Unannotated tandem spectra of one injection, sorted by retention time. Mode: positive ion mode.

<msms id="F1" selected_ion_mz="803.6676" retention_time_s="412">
<moz>184.0726 413.2673 744.5960 745.5953 803.6603</moz>
<i>27 3 4 62 100</i>
</msms>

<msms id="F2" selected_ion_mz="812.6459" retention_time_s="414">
<moz>86.0973 124.9996 184.0723 524.3724 810.0250</moz>
<i>3 9 100 7 16</i>
</msms>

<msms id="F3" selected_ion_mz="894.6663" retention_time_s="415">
<moz>184.0718 812.6157 834.5832 836.6166 838.6281 876.6875</moz>
<i>14 13 5 100 5 22</i>
</msms>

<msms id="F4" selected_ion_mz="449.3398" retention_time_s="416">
<moz>59.0618 407.3719 407.4021 449.3371</moz>
<i>27 14 7 100</i>
</msms>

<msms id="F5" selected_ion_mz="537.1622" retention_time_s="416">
<moz>147.0688 148.0663 266.0121 281.0524 282.0535 326.9773 327.9529 327.9689 342.0306 415.0562 416.0396 504.0859 504.1130 519.4781 520.1338 537.1695</moz>
<i>4 4 2 30 41 3 3 9 5 5 17 6 26 4 21 100</i>
</msms>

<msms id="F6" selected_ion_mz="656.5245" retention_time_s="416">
<moz>161.1332 199.1431 243.2113 267.2123 281.0152 285.2188 287.2388 309.0456 311.2590 335.2640 337.2722 359.2459 361.2812 385.2666 549.2785 579.3511 591.3767 621.4120 621.4902 621.5270 639.5026 656.5294</moz>
<i>3 3 5 5 4 7 4 11 19 13 28 3 3 3 3 4 15 3 61 10 59 100</i>
</msms>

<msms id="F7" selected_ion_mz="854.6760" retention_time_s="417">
<moz>184.0721 796.6201 854.6743</moz>
<i>11 100 14</i>
</msms>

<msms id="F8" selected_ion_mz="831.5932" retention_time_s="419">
<moz>184.0720 185.0748 506.3626 507.3632 528.3487 603.5331 629.5552 648.5616 689.4594 689.9604 744.5358 744.5674 772.5184 772.5568 772.6049 772.6314 773.6293 775.5939 812.6223 831.5966</moz>
<i>27 5 13 3 13 9 4 8 5 3 3 8 3 8 5 4 74 3 5 100</i>
</msms>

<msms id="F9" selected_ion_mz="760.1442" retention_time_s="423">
<moz>124.9997 184.0725 185.0756 742.6320 758.2079</moz>
<i>4 100 28 10 5</i>
</msms>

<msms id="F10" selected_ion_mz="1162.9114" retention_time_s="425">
<moz>59.0630 184.0740 534.5143 610.5843 611.4608 611.5897 611.7108 722.5486 723.5468 748.5718 759.6200 759.6485 760.6163 760.6445 781.6176 782.6140 783.6212 784.5832 785.6445 786.6412 788.6116 807.6323</moz>
<i>6 7 4 100 6 91 3 10 3 6 18 25 4 5 57 29 6 3 17 4 3 12</i>
</msms>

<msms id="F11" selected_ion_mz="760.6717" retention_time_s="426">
<moz>124.9993 184.0727 185.0759 742.6321 758.2139</moz>
<i>4 100 31 12 4</i>
</msms>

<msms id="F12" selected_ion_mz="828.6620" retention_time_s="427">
<moz>184.0724 185.0721 639.5650 768.5878 769.5120 769.5858 770.6070 796.6239 818.6241 819.6149</moz>
<i>41 3 3 4 15 4 100 9 4 4</i>
</msms>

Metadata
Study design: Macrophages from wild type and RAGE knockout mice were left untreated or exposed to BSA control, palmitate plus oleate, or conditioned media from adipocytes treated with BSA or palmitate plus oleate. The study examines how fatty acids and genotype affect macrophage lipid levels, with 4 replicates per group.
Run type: pooled QC
Method: QTOF positive mode
Title: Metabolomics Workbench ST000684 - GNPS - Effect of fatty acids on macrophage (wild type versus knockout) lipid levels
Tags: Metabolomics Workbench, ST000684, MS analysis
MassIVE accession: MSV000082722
